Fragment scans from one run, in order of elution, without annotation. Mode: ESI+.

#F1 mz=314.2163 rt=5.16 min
146.0580|0.33
147.0685|0.16
159.0687|1.00
162.0546|0.26
172.0770|0.26
174.0593|0.44
175.0630|0.70
176.0723|0.22
184.0754|0.38
185.0798|0.26
188.0699|0.65
189.0785|0.16
198.0919|0.41
209.0802|0.14
212.1007|0.17
263.1197|0.16
298.2167|0.21
312.1969|0.41

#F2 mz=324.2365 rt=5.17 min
116.0552|0.06
120.0441|0.12
121.0238|0.14
148.0252|0.06
159.0707|0.15
160.0727|0.12
172.0759|0.82
183.0712|0.16
184.0742|0.40
185.0877|0.06
186.0878|0.15
190.0341|0.13
198.0925|0.40
199.1010|0.10
210.0860|0.09
211.1035|0.07
225.1157|0.11
324.2318|1.00

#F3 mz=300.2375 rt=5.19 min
159.0681|0.22
160.0727|0.02
168.0812|0.01
172.0761|0.11
173.0804|0.02
184.0764|0.12
185.0818|0.08
186.0888|0.04
298.2168|0.32
300.2330|1.00

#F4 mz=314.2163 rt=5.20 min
130.0613|0.14
146.0640|0.24
158.0599|0.30
159.0692|0.91
160.0687|0.26
162.0546|0.39
172.0761|0.33
174.0578|0.41
175.0628|1.00
176.0674|0.17
183.0690|0.12
184.0766|0.54
185.0859|0.14
188.0716|0.70
198.0905|0.54
199.0969|0.14
227.0897|0.12
312.1993|0.41

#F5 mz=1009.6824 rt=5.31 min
129.0555|0.08
135.1133|0.08
153.1288|0.73
171.1391|1.00
172.1456|0.16
181.1591|0.07
189.1496|0.53
199.1641|0.09
239.0910|0.10
257.1035|0.11
275.1149|0.16
281.1754|0.09
293.1247|0.09
341.2639|0.12
342.2694|0.10
360.2928|0.12
361.2842|0.07
575.3237|0.08

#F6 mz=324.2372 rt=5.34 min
158.0542|0.08
159.0682|0.70
160.0699|0.24
168.0828|0.12
172.0758|1.00
173.0828|0.21
183.0705|0.17
184.0765|0.60
185.0846|0.23
197.0901|0.08
198.0939|0.59
199.0969|0.14
200.1116|0.11
210.0924|0.13
211.0981|0.08
212.1053|0.12
225.1120|0.13
226.1168|0.08

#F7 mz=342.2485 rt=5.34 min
95.0850|0.25
107.0893|0.24
118.0691|0.24
159.0704|0.94
160.0690|0.33
162.0538|0.55
172.0825|0.25
173.0769|0.61
174.0857|0.25
175.0575|0.43
184.0792|0.45
186.0779|0.23
188.0700|0.51
196.0805|0.35
198.0952|0.36
200.1021|0.42
324.2335|0.28
340.2273|1.00

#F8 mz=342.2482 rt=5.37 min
158.0543|0.27
159.0692|0.70
160.0640|0.21
162.0560|0.21
172.0746|0.50
173.0800|0.21
175.0631|0.48
184.0800|0.37
186.0499|0.26
198.0848|0.35
199.1015|0.20
202.0835|0.21
225.1149|0.23
230.1196|0.25
283.2839|0.25
324.2438|0.23
325.2390|0.26
340.2311|1.00

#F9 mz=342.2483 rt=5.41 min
155.0711|0.24
158.0590|0.32
159.0652|1.00
160.0805|0.23
172.0776|0.46
175.0648|0.57
184.0714|0.41
186.0923|0.61
196.0752|0.39
198.0980|0.45
200.0794|0.28
214.0939|0.56
230.1190|0.35
240.1267|0.24
244.1313|0.36
253.1387|0.31
324.2305|0.30
340.2254|0.76

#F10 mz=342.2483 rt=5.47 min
132.0486|0.05
158.0563|0.06
159.0682|0.18
172.0743|0.08
175.0631|0.05
177.0782|0.05
186.0865|0.14
189.0825|0.07
198.0951|0.08
225.0970|0.05
230.1190|0.06
244.1337|0.07
254.1335|0.05
255.0998|0.05
272.1741|0.07
324.2288|0.14
340.2283|0.06
342.2440|1.00

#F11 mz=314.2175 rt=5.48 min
119.0753|0.06
134.0484|0.07
146.0590|0.16
147.0652|0.09
148.0718|0.09
156.0729|0.07
159.0685|0.07
174.0524|0.10
175.0646|0.44
176.0703|0.14
177.0813|0.07
186.0582|0.16
187.0571|0.07
188.0713|0.42
189.0737|0.12
191.2121|0.07
200.0714|0.08
314.2129|1.00

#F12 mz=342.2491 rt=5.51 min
156.0807|0.04
158.0589|0.04
159.0695|0.13
162.0568|0.04
170.0613|0.04
172.0766|0.09
173.0752|0.04
175.0605|0.08
176.0648|0.04
186.0549|0.04
188.0696|0.06
197.1450|0.04
210.0860|0.04
244.1436|0.05
282.1805|0.04
324.2276|0.06
340.2368|0.05
342.2452|1.00

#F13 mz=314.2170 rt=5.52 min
120.0441|0.05
146.0591|0.08
154.0567|0.06
159.0812|0.07
162.0535|0.06
173.0991|0.04
174.0609|0.12
175.0630|0.43
176.0694|0.12
177.0728|0.06
184.0702|0.05
186.0562|0.10
188.0726|0.25
189.0719|0.04
198.1038|0.04
227.1024|0.04
312.2229|0.08
314.2150|1.00

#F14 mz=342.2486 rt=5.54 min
146.0534|0.06
147.0732|0.06
159.0694|0.25
162.0538|0.10
172.0740|0.15
175.0583|0.08
176.0711|0.11
183.0860|0.05
184.0677|0.05
186.0596|0.13
188.0732|0.14
199.1013|0.06
200.1014|0.22
201.1120|0.09
228.1415|0.05
324.2291|0.23
340.2346|0.05
342.2444|1.00

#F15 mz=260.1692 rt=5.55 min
146.0673|0.05
147.0699|0.13
148.0643|0.06
159.0655|0.07
162.0538|0.09
172.0875|0.06
174.0496|0.07
175.0632|1.00
176.0652|0.12
186.0563|0.20
188.0685|0.17
189.0766|0.12
197.0828|0.06
202.0894|0.08
203.0601|0.06
219.0021|0.05
258.1532|0.14
260.1683|0.98

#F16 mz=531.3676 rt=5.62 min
93.0660|0.08
95.0830|0.12
97.0986|0.14
107.0892|0.09
111.1109|0.07
129.1279|0.08
135.1139|0.28
137.1347|0.24
151.1514|0.07
153.1282|1.00
154.1323|0.14
163.1516|0.53
171.1404|0.30
179.1453|0.11
181.1546|0.44
189.1465|0.08
199.1691|0.54
531.3723|0.38

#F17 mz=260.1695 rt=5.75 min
146.0627|0.09
147.0663|0.07
158.0706|0.04
162.0542|0.06
175.0639|0.35
176.0657|0.14
184.1143|0.04
188.0705|0.23
189.0744|0.12
190.0776|0.05
198.9220|0.04
216.9324|0.04
229.1444|0.06
244.1723|0.05
260.1661|1.00

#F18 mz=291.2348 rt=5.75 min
146.0627|0.06
172.0796|0.16
175.0607|0.10
176.0617|0.27
177.0736|0.05
178.0674|0.06
179.1151|0.16
181.1168|0.05
188.0618|0.06
189.0771|0.06
288.1977|0.38
289.1987|1.00

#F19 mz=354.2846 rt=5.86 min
145.0778|0.34
159.0632|0.60
172.0706|0.54
186.0821|0.32
214.1182|0.34
352.2592|1.00

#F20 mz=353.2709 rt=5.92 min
107.0495|0.31
172.0762|1.00
198.0948|0.46
215.1419|0.35
242.1556|0.36

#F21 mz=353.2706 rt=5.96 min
159.0791|0.33
171.9452|0.32
172.0796|1.00
177.0390|0.24
184.0790|0.22
185.0835|0.27

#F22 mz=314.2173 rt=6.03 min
72.0812|0.11
107.0561|0.06
146.0543|0.08
174.0493|0.10
175.0630|0.35
177.0897|0.06
186.0471|0.11
188.0767|0.27
200.2357|0.09
201.1025|0.07
211.1035|0.07
219.0016|0.10
227.0894|0.09
228.1025|0.09
272.1950|0.11
296.3264|0.09
312.1848|0.09
314.2128|1.00

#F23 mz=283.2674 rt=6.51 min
79.0557|0.15
81.0689|0.06
100.0716|0.07
108.0747|0.07
146.0655|0.12
163.1516|0.05
172.0713|0.06
174.0597|0.21
176.0742|0.05
184.0798|0.11
185.9699|0.04
186.0561|1.00
188.0758|0.13
200.0702|0.11
202.0876|0.16
226.0961|0.20
268.1837|0.09
280.1300|0.05

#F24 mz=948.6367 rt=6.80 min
286.1794|1.00
287.1797|0.13
288.1949|0.57
537.3911|0.05

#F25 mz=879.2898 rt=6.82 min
172.1156|0.20
286.0347|0.09
368.2706|0.05
471.1021|1.00
472.0991|0.22
473.0995|0.38
474.0975|0.05
475.0994|0.04

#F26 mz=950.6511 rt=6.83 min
286.1793|1.00
287.1851|0.19
288.1961|0.61
289.1994|0.07

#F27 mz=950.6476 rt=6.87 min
286.1788|1.00
287.1845|0.17
288.1942|0.63
289.1979|0.12

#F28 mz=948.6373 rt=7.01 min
286.1818|1.00
287.1849|0.18
288.1945|0.61
289.2003|0.11

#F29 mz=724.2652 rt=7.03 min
683.2336|0.20
684.2385|0.06
685.2361|0.11
685.4395|1.00
686.4402|0.29

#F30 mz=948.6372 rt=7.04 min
286.1830|1.00
287.1874|0.25
288.1981|0.56
289.2029|0.09

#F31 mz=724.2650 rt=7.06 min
683.2360|0.19
684.2377|0.05
685.2332|0.07
685.4415|1.00
686.4448|0.33

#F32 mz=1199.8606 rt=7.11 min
537.3980|1.00
538.4007|0.22
539.4004|0.06
685.4398|0.15
686.4407|0.07

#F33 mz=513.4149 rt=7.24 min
116.0484|0.07
172.1123|0.16
188.1572|0.06
513.4086|1.00

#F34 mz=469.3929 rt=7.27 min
85.0652|0.03
102.0937|0.03
116.0584|0.08
164.1542|0.03
172.1159|0.17
173.1177|0.04
176.1077|0.03
184.1659|0.02
230.1390|0.03
268.3084|0.03
311.3012|0.08
312.3065|0.03
328.3228|0.08
329.3275|0.03
368.3532|0.21
369.3529|0.06
467.3423|0.03
469.3862|1.00

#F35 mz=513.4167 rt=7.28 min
116.0418|0.09
119.0548|0.07
172.1153|0.18
286.0492|0.11
288.1985|0.07
305.1035|0.08
342.1720|0.10
368.3582|0.07
369.3375|0.07
384.9834|0.14
473.1092|0.16
510.5104|0.10
511.4902|0.08
513.4119|1.00

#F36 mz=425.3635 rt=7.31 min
161.0979|0.06
240.9182|0.08
260.2367|0.05
359.3490|0.06
394.3065|0.07
404.4202|0.07
407.2945|0.14
408.3006|0.07
423.3242|0.79
425.3601|1.00

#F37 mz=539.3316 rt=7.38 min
245.0902|0.05
286.1772|0.05
441.2087|0.15
497.2740|1.00
498.2787|0.16
502.2178|0.05
537.4011|0.06

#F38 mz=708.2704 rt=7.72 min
299.0301|0.06
315.0383|0.05
333.0610|0.08
383.0853|0.06
415.0978|0.05
433.1184|0.07
445.0417|0.08
611.1718|0.09
651.2146|0.13
652.2002|0.08
654.2109|0.07
667.2433|1.00
667.7485|0.07
668.2472|0.31
669.2347|0.26
670.2343|0.10
672.2211|0.07
685.2610|0.06

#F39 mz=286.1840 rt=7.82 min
146.0655|0.09
147.0692|0.22
159.0715|0.05
175.0652|0.50
176.0761|0.04
186.0575|0.95
188.0744|0.13
189.0720|0.06
198.0971|0.04
200.0711|0.14
202.0870|0.04
216.1085|0.04
286.1855|1.00

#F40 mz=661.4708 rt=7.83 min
161.0618|0.09
189.0555|0.06
207.0690|0.07
208.0700|0.06
209.0826|0.09
225.0802|0.19
226.0784|0.06
234.1518|0.08
375.2563|0.06
376.3189|0.07
377.1844|0.06
437.1977|0.06
481.4596|0.06
489.3150|0.08
549.3394|0.09
601.4359|0.10
658.5055|0.06
661.4678|1.00

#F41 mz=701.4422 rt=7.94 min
150.1262|0.35
151.9671|0.53
226.9490|1.00
258.1482|0.51
276.1629|0.40
311.2899|0.37
353.3072|0.40
359.3593|0.47
362.9326|0.54
442.3380|0.53
494.0945|0.37

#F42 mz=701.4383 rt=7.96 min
182.1892|0.41
188.0777|1.00
196.2147|0.38
226.9547|0.70
258.1723|0.42
294.2006|0.35
306.1154|0.35
312.2010|0.38
331.2576|0.36
362.9199|0.39
569.3632|0.30
697.5429|0.24

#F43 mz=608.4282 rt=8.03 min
226.9490|0.01
265.9635|0.02
266.0886|0.01
302.1707|0.01
313.1266|0.01
434.0403|0.01
469.4328|0.01
475.4456|0.02
604.3671|0.01
605.4419|0.01
606.4485|0.01
606.6904|0.01
608.4204|1.00

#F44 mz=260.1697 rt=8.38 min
108.0599|0.07
146.0579|0.11
147.0765|0.09
148.0703|0.13
159.0717|0.09
162.0455|0.12
173.0736|0.17
174.0560|0.11
175.0617|1.00
176.0682|0.12
186.0564|0.26
187.0594|0.14
188.0726|0.36
189.0761|0.11
200.0788|0.16
258.1528|0.10

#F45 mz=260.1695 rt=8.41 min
94.0674|0.10
104.0495|0.06
132.0400|0.10
133.0506|0.14
146.0567|0.26
147.0671|0.26
148.0782|0.09
156.0793|0.08
159.0681|0.19
160.0782|0.06
162.0520|0.10
175.0614|1.00
186.0561|0.07
188.0710|0.38
189.0785|0.15
228.1293|0.06
230.0975|0.09
258.1503|0.10

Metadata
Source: Pseudomonas aeruginosa
Acquired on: microTOF LC
Study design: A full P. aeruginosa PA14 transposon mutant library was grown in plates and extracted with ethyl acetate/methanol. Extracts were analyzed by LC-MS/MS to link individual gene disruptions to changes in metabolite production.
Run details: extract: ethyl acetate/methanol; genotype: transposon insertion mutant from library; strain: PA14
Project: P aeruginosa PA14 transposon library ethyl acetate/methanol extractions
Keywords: proteomics
MassIVE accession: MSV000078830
